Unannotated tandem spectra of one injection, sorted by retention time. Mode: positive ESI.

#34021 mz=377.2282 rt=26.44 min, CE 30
**above 15% of base peak** 59.060, 74.096, 100.819, 128.953, 148.552, 162.698

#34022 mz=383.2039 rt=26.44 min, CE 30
**above 15% of base peak** 68.985, 70.976, 164.920, 236.864, 299.808

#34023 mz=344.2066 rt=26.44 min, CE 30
**above 15% of base peak** 80.174, 87.741, 88.112

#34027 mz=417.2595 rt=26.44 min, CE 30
**above 15% of base peak** 59.060, 67.016, 80.086, 88.112, 98.895

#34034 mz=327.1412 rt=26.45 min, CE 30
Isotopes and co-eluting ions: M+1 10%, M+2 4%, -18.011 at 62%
**above 15% of base peak** 70.295, 95.178, 96.389, 100.445, 227.192, 238.901

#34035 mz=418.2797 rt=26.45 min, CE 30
**above 15% of base peak** 59.060, 88.112, 99.044, 113.060, 128.954, 134.864, 167.118, 386.100

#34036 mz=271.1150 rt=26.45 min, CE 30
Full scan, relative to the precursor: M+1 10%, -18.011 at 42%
**above 15% of base peak** 80.450, 101.635, 104.992, 128.952

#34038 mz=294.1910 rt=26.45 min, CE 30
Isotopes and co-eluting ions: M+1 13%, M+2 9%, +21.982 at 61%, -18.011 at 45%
**above 15% of base peak** 66.065, 67.531, 72.659, 75.976, 160.081, 163.677, 229.504, 251.677

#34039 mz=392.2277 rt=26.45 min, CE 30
**above 15% of base peak** 88.112, 149.023, 150.027, 164.921, 306.851, 371.001
**below 15%** 80.947

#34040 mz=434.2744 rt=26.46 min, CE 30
**above 15% of base peak** 59.060, 74.096, 88.111, 187.849

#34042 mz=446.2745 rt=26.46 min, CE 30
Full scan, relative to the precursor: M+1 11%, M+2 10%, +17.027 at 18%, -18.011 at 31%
**above 15% of base peak** 50.654, 88.112, 110.704, 189.499, 202.172

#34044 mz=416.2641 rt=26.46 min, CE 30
**above 15% of base peak** 50.011, 59.060, 75.022, 88.112, 164.921, 241.286, 298.107

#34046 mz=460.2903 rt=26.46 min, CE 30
**above 15% of base peak** 88.112, 109.236, 119.086, 237.994

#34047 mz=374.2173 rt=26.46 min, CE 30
**above 15% of base peak** 57.530, 67.532, 74.096, 86.193, 88.112, 120.433, 128.954, 294.496

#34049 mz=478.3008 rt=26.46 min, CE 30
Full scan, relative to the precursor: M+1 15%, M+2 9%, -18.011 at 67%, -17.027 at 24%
**above 15% of base peak** 75.752, 88.112, 92.171, 105.562, 105.573, 166.750, 200.735, 304.396, 401.424

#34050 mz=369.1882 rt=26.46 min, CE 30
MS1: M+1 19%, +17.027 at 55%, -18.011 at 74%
**above 15% of base peak** 164.921, 204.912, 252.065, 369.192

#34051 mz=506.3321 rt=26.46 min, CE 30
**above 15% of base peak** 88.106, 88.112, 97.065, 346.209

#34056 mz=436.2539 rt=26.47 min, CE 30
**above 15% of base peak** 59.061, 94.959, 101.988, 128.954, 149.024

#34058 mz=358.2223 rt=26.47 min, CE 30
**above 15% of base peak** 59.060, 83.480, 88.112, 91.902, 98.399, 113.238

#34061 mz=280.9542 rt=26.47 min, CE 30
**above 15% of base peak** 73.931, 104.992, 149.105, 256.030, 261.155

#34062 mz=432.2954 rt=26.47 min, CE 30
**above 15% of base peak** 74.096, 88.112, 186.994, 214.230, 235.245, 269.173, 425.265

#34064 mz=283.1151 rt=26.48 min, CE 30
**above 15% of base peak** 61.597, 90.855, 95.734, 104.992, 119.305, 208.834, 283.116

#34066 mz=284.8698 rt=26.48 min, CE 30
**above 15% of base peak** 107.838, 164.920
**below 15%** 80.043, 102.182, 120.987

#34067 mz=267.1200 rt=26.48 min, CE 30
**above 15% of base peak** 125.318, 267.119

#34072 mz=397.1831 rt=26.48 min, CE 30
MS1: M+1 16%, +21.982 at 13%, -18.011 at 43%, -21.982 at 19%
**above 15% of base peak** 55.112, 133.667, 209.080, 304.351

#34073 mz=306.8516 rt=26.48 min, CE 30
**above 15% of base peak** 80.814, 164.921
**below 15%** 93.051, 231.665

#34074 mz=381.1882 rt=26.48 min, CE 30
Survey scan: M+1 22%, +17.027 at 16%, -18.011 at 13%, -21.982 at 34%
**above 15% of base peak** 59.060, 70.056, 282.345, 378.961, 381.190

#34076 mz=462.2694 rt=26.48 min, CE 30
**above 15% of base peak** 88.112, 90.728, 113.883, 142.480

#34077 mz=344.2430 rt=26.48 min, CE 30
**above 15% of base peak** 88.112

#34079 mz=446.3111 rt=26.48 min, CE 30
**above 15% of base peak** 59.060, 86.023, 88.112, 287.893

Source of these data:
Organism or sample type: Caenorhabditis elegans
Instrument: Thermo Orbitrap ID-X Tribrid
Material: whole worms (day 1 adults)
Genotype: wild type
Method: positive mode lipidomics, C18
Medium: NGM plates with OP50, 51 mM NaCl
Time: day 1 adult
Run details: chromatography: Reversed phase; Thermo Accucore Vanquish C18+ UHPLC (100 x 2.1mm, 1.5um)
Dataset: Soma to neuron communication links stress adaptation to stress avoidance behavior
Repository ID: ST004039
